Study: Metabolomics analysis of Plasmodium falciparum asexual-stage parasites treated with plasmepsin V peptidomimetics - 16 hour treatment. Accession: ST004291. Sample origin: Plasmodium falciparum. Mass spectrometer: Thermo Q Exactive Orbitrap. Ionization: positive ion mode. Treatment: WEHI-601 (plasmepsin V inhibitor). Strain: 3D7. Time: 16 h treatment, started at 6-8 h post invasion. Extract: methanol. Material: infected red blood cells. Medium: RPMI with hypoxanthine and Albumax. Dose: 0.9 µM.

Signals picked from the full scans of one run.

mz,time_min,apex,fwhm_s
649.610,4.07,9.8e5,8
676.424,4.07,9.3e5,15
632.000,4.07,9.1e5,9
656.415,4.07,8.8e5,20
700.328,4.07,8.0e5,12
645.307,4.07,7.6e5,11
646.519,4.07,6.6e5,14
671.923,4.07,6.3e5,13
685.432,4.07,6.1e5,13
710.001,4.07,5.8e5,14
744.466,4.07,5.4e5,11
698.238,4.07,5.3e5,10
710.113,4.07,4.4e5,11
656.138,4.07,4.4e5,6
640.314,4.07,4.4e5,17
663.117,4.08,1.0e6,10
685.653,4.08,8.8e5,7
671.623,4.08,7.6e5,9
648.227,4.08,7.0e5,8
663.317,4.08,6.9e5,9
719.898,4.08,6.8e5,8
705.331,4.08,6.6e5,11
645.607,4.08,5.8e5,10
734.460,4.08,5.7e5,11
684.828,4.08,5.6e5,12
640.496,4.08,5.4e5,7
840.642,4.08,5.0e5,9
646.297,4.08,4.9e5,15
652.414,4.08,4.8e5,8
690.323,4.08,4.5e5,8
680.626,4.10,1.0e6,14
667.220,4.10,9.7e5,10
654.314,4.10,9.3e5,17
649.910,4.10,8.6e5,8
627.597,4.10,8.0e5,13
676.327,4.10,7.5e5,7
640.403,4.10,7.3e5,10
641.404,4.10,6.8e5,11
662.719,4.10,6.7e5,5
680.927,4.10,6.4e5,5
664.417,4.10,5.6e5,19
644.496,4.10,5.6e5,5
690.767,4.10,5.5e5,10
658.816,4.10,5.1e5,16
667.916,4.10,4.8e5,9
759.030,4.10,4.7e5,6
623.294,4.10,4.5e5,12
710.222,4.10,4.4e5,10
623.494,4.10,4.4e5,9
668.605,4.10,4.4e5,8
658.414,4.11,1.2e6,9
658.715,4.11,1.1e6,6
632.400,4.11,9.5e5,11
641.004,4.11,8.6e5,10
645.507,4.11,7.8e5,6
729.588,4.11,7.6e5,22
649.808,4.11,7.5e5,8
680.874,4.11,7.5e5,12
649.507,4.11,6.7e5,6
685.030,4.11,6.6e5,6
656.686,4.11,6.3e5,9
670.868,4.11,6.1e5,22
656.079,4.11,5.5e5,16
736.087,4.11,5.3e5,7
693.537,4.11,5.2e5,15
644.133,4.11,4.6e5,7
689.232,4.11,4.6e5,11
689.333,4.11,4.6e5,25
754.249,4.11,4.3e5,8
662.917,4.13,1.5e6,4
749.247,4.13,1.0e6,4
654.012,4.13,9.6e5,6
676.228,4.13,7.5e5,7
698.136,4.13,7.4e5,10
646.630,4.13,6.9e5,5
693.936,4.13,6.8e5,10
641.209,4.13,6.6e5,5
667.521,4.13,6.5e5,15
725.077,4.13,6.0e5,10
700.218,4.13,5.6e5,14
671.090,4.13,5.3e5,19
685.986,4.13,4.9e5,7
90.409,4.13,4.6e5,52
693.636,4.13,4.6e5,12
636.849,4.13,4.6e5,17
704.577,4.14,4.0e6,38
676.125,4.14,1.1e6,10
645.407,4.14,9.2e5,7
636.306,4.14,8.8e5,15
661.081,4.14,8.6e5,15
689.432,4.14,8.2e5,18
627.697,4.14,7.7e5,7
693.736,4.14,6.0e5,12
802.000,4.14,5.3e5,9
715.848,4.14,4.8e5,7
711.440,4.14,4.7e5,7
724.898,4.14,4.6e5,6
675.646,4.14,4.3e5,6
654.212,4.16,9.0e5,15
636.401,4.16,9.0e5,12
